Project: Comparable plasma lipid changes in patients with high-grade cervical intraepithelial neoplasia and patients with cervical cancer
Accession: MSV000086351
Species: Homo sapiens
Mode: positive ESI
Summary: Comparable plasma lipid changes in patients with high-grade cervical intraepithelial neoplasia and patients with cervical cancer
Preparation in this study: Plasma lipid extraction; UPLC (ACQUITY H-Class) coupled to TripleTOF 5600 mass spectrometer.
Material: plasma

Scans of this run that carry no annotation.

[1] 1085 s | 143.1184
82.9978 454
84.0773 704
84.0799 1159
84.0825 1387
101.1052 932
101.1095 1387
102.0893 932
143.1152 10000
143.1203 7114

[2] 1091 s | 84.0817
83.0711 439
84.0527 921
84.0812 10000
84.0838 8159
84.1071 439

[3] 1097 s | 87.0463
59.0503 6143
59.0546 3733
59.0633 1204
87.0452 10000

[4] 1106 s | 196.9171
113.0334 3261
155.0791 6737
155.1125 2174
196.9164 10000

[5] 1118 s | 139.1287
56.0601 1961
56.9778 1961
57.0375 1961
66.0357 1961
68.0486 1961
71.0543 1961
80.9689 1961
81.0312 1961
81.9738 1961
94.9784 1961
96.0735 1961
97.0732 3922
97.0760 3922
97.0871 1961
97.9899 3922
97.9941 3922
139.1307 10000

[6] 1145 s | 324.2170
149.0230 1515
205.0842 1515
279.1472 1515
279.1543 3031
282.1675 2274
289.1354 758
289.2051 758
305.8587 758
307.0459 758
307.1499 758
307.2440 2274
324.2213 10000

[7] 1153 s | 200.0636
98.9714 4741
98.9756 6338
139.9987 5771
140.0020 10000
140.0421 1031
158.9900 4226
158.9935 3660
158.9989 2629
159.0025 2113
159.0310 3145

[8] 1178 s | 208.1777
149.0575 2581
166.1301 2581
166.1374 3227
208.1773 10000
208.1814 8714

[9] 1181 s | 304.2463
111.1156 3369
111.1185 3914
113.0572 4456
113.0602 5542
113.0632 6089
199.1626 3369
199.1706 10000
199.1746 2827
287.1375 2827
287.1471 3369
287.1543 3369
287.2237 3369
304.2447 5000
